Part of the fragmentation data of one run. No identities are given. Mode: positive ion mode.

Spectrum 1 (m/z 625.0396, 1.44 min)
393.9711   21
413.9762   14
415.9732   16
455.9889   19
475.9938   21
477.9891   40
540.0057   106
541.0100   16
558.0166   41
622.0294   999
623.0319   176

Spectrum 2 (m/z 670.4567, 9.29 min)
575.4987   48
667.3990   72
668.4047   41
670.4579   999

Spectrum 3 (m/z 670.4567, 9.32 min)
283.2676   29
575.4987   50
667.4117   67
668.4076   32
670.4573   999

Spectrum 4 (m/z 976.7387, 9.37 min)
282.2805   323
304.2649   999
305.2699   162
306.2792   963
307.2828   174
308.2927   81
402.2396   75
573.4915   469
574.4492   71
574.4922   259
575.5029   541
576.5081   215
577.5177   71
597.4839   98

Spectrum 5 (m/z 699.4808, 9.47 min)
599.5024   66
600.5155   60
601.5093   116
602.5248   50
603.5394   104
699.4762   999

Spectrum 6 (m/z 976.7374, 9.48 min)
282.2801   266
304.2654   999
305.2651   202
306.2800   973
307.2802   221
308.2938   116
402.2414   103
573.4898   475
574.4911   214
575.5033   676
576.5075   171
577.5134   59
597.4882   148
599.5043   99

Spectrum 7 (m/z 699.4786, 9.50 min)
184.0726   31
599.5032   72
601.5194   52
603.5445   76
699.4762   999

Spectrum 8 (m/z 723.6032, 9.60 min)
117.0916   21
723.6015   999

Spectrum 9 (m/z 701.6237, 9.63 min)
131.0880   60
355.3013   103
384.3272   999
385.3273   260
401.3558   471
402.3543   102
601.5248   86
604.5422   70
665.6021   266
666.5977   130
698.4750   108
698.9649   72
699.4780   161
699.9792   120

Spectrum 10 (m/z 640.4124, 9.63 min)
617.4077   94
640.4113   999

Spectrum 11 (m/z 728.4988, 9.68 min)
108.0908   29
728.4977   999

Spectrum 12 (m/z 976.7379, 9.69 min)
282.2778   276
283.2857   60
304.2635   999
305.2657   184
306.2803   896
307.2813   140
308.2901   111
402.2392   84
573.4874   555
574.4916   194
575.5031   470
576.5082   200
577.5187   64
597.4916   77

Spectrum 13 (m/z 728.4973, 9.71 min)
175.1326   27
599.5057   20
728.4995   999

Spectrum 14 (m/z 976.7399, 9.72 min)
282.2810   160
283.2858   76
304.2637   997
305.2683   171
306.2802   999
307.2842   221
308.2931   135
402.2382   104
573.4902   538
574.4953   216
575.5041   596
576.5049   227
577.5128   76
597.4865   79

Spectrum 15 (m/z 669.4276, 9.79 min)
284.8159   37
575.5003   65
646.4488   45
646.9260   68
667.4036   147
669.4288   999

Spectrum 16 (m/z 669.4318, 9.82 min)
311.2944   74
646.9240   49
647.4345   58
667.4004   218
669.4313   999

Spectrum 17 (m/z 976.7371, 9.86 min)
282.2794   218
304.2635   832
305.2660   166
306.2804   999
307.2834   187
308.2990   141
402.2400   130
573.4890   543
574.4963   224
575.5051   605
576.5107   202
577.5147   58
597.4886   92
695.4608   56

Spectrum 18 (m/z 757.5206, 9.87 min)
184.0746   663
185.0794   63
659.5897   27
755.4527   67
757.5225   999

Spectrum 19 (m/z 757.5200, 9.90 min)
117.0920   36
184.0735   387
185.0772   14
447.2851   17
505.3328   21
621.4130   14
659.5992   13
755.4579   37
757.5210   999

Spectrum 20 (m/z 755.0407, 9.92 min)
184.0745   999
389.2540   148
447.2961   103
621.4233   99
679.4696   110

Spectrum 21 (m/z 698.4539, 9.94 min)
81.0704   32
263.2365   43
337.2722   42
341.1944   36
576.5093   34
597.4894   54
599.5050   162
600.5023   58
601.5191   125
602.5200   35
603.5461   46
675.4498   42
675.9509   52
698.4515   999

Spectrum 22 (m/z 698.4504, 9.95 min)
337.2727   51
384.3279   33
575.5040   36
599.5040   131
600.5145   48
601.5214   83
603.5499   31
675.4504   101
675.9467   58
676.9531   29
698.4525   999

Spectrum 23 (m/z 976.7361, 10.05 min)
282.2802   265
304.2652   999
305.2681   155
306.2804   986
307.2820   163
308.2957   125
402.2360   86
573.4888   511
574.4933   186
575.5011   500
576.5061   246
577.5159   55
597.4895   109
598.4926   50

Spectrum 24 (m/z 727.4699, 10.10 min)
265.2550   24
533.3340   34
704.4705   35
704.9689   41
725.4998   47
727.4724   999

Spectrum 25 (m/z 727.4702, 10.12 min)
200.1262   22
704.4740   72
704.9893   49
725.4756   24
727.4701   999

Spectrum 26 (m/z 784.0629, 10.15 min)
184.0739   999
185.0785   90
447.2972   82

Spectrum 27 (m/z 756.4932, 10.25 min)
87.0458   29
184.0752   205
475.2938   23
533.3352   23
733.4963   26
756.4951   999

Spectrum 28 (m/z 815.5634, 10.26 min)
184.0724   71
186.1245   32
389.2586   36
631.5696   30
673.6199   23
815.5626   999

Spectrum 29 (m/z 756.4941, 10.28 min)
184.0489   23
184.0751   203
591.3669   19
733.4868   30
733.9888   17
756.4916   999

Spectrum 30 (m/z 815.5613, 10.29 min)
99.0828   15
117.0937   16
175.1379   17
184.0749   55
186.1240   14
337.1084   43
389.2530   14
447.2963   17
563.3729   15
680.4717   13
737.5039   14
815.5594   999

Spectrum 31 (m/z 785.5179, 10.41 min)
87.0439   24
184.0738   284
475.2922   24
533.3300   21
763.0195   41
785.5135   999

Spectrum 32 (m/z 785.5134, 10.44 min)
184.0744   197
359.2083   17
417.2436   16
475.2893   35
533.3286   28
591.3764   23
707.4531   19
762.5132   29
763.0156   41
763.5042   16
785.5148   999

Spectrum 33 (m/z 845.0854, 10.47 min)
184.0742   332
185.0720   26
563.3762   28
679.4708   40
842.6602   27
843.5294   67
843.5732   85
845.0853   999

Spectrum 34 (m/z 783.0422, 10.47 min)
87.0424   127
184.0747   999
417.2475   152
475.2925   172
533.3273   161
762.5125   232
763.0251   191
763.5184   160

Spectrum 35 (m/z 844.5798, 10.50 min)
184.0725   126
186.1214   11
215.1460   12
389.2523   16
447.2841   23
563.3812   16
621.4237   23
679.4623   18
737.5037   21
844.5819   999

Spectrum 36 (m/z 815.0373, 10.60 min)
184.0749   29
359.2071   26
417.2445   18
475.2859   55
649.4047   25
650.4228   25
707.4604   16
791.5316   30
792.0294   28
792.5266   14
815.0370   999

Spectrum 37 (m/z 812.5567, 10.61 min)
87.0470   446
184.0734   502
200.1230   695
258.1620   385
417.2497   583
591.3746   446
791.5359   999
792.0445   756
792.5351   467

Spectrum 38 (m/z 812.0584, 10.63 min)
87.0461   816
203.1262   894
473.2698   549
591.3749   556
649.4190   999
727.4732   598

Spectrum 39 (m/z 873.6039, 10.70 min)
117.0931   29
184.0736   234
447.3001   31
563.3829   34
621.4031   26
679.4689   25
870.7047   31
871.7138   44
873.6013   999

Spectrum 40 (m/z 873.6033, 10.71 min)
175.1329   17
184.0748   207
185.0753   14
186.1301   21
447.2954   24
505.3372   23
563.3737   27
621.4174   23
737.5031   31
795.5417   15
870.6935   43
871.6408   15
873.6019   999

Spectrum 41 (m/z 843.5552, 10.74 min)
157.1238   19
184.0758   90
185.0808   21
417.2468   44
533.3258   38
591.3661   32
649.4130   22
705.4413   17
707.4652   24
708.4580   23
821.0541   26
841.5354   20
841.5936   24
843.5574   999

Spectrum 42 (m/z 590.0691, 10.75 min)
310.3167   69
587.5543   162
588.5571   101
590.0659   999

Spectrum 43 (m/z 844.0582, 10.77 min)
87.0429   16
184.0748   60
287.1820   18
417.2499   32
475.2905   22
533.3238   21
591.3729   29
707.4509   28
765.4969   24
820.5624   21
821.0519   14
821.5589   18
844.0585   999

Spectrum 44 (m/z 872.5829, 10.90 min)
99.0835   18
184.0737   116
200.1215   23
229.1445   24
475.2921   29
533.3328   32
591.3716   25
649.4204   31
707.4498   23
765.5074   22
849.5764   24
870.1152   42
870.5916   18
872.5756   999

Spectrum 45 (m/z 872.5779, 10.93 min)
99.0815   22
184.0744   51
417.2463   35
475.2879   35
476.2931   19
591.3705   25
592.3793   19
649.4163   27
707.4607   26
765.4943   28
849.5815   24
870.0988   20
870.5995   45
872.5776   999

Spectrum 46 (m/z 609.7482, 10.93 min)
282.2823   86
282.3160   52
297.2943   50
308.2997   77
310.3078   70
327.3360   72
389.2455   44
563.5434   58
564.5488   43
607.5352   92
609.7460   999

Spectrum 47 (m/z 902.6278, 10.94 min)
99.0807   15
175.1332   23
186.1250   21
273.1901   17
447.2986   36
505.3366   19
506.3400   15
563.3749   14
564.3751   23
679.4745   16
737.4985   22
902.6234   999

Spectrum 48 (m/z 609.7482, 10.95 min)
280.2634   60
282.2856   80
282.3139   52
297.2888   38
310.3122   81
438.2989   42
607.5313   94
609.7480   999

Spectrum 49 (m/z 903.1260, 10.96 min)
117.0919   14
157.1024   16
157.1205   14
175.1356   16
186.1222   17
313.2013   15
447.2972   21
505.3439   15
679.4526   23
737.5027   14
795.5360   30
853.5780   19
901.6095   73
903.1257   999

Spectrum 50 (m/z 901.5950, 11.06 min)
87.0457   30
99.0793   33
117.0910   20
157.1222   25
200.1227   49
417.2282   23
475.2889   28
533.3275   29
591.3591   23
649.4092   49
707.4522   22
765.5054   22
901.5970   999

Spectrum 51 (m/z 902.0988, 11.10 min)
87.0442   19
206.1439   15
417.2501   14
475.2885   27
533.3300   38
591.3760   34
649.4171   24
707.4615   23
765.5040   21
879.0913   19
881.5882   15
899.1184   19
899.6196   18
902.1004   999

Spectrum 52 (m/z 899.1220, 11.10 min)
99.0813   537
117.0921   447
175.1326   406
203.1251   379
229.1458   436
341.1938   417
475.2953   999
533.3287   443
649.4151   856
707.4573   702
708.4737   443
765.4998   917
823.5493   409
899.1312   462

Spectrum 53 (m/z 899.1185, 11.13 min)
157.1219   659
229.1429   527
417.2449   766
475.2862   745
533.3414   441
534.3293   817
591.3663   999
649.4089   583
707.4518   583
708.4518   441
765.4983   649
823.5313   446
878.6011   421
899.1080   609

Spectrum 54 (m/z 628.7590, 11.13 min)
457.1992   49
513.2673   95
514.2549   60
625.2946   77
626.3037   57
628.7596   999

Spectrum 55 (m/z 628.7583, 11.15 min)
574.3802   39
621.4246   65
625.0403   52
625.3043   75
628.7602   999

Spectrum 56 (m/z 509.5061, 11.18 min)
226.2179   82
253.2610   142
254.2488   999
255.2545   297
271.2748   233
272.2798   70
281.2950   192
282.2811   999
283.2838   234
299.3072   228
300.3143   44
310.3099   137
507.3283   86
509.5108   50

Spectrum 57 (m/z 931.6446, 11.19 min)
99.0792   21
117.0907   24
157.1040   21
331.2309   17
505.3326   20
575.5128   20
599.5027   25
601.5170   24
679.4630   25
680.4636   27
737.5041   22
795.5419   22
931.6423   999

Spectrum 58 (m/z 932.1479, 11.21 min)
117.0928   19
175.1333   20
339.1710   19
389.2526   20
505.3349   22
563.3877   18
599.4995   21
679.4619   32
737.5145   23
929.6582   19
930.6179   280
932.1484   999

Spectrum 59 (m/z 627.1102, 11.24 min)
409.2670   43
447.2934   39
540.0024   33
541.0078   34
542.0044   53
560.0197   36
623.0195   90
624.0347   999
624.3804   175
625.0450   110
625.3059   73
625.3909   77

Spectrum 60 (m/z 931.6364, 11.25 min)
203.1278   18
417.2473   17
475.2982   29
505.3308   22
533.3192   19
575.5023   37
591.3642   20
599.5005   26
621.4199   21
707.4536   23
765.5048   33
881.5780   18
928.6514   21
931.6334   999

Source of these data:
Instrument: maXis
Run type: blank
Method: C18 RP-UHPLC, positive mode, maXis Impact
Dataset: GFOP - Food - Plate11 grain nut
MassIVE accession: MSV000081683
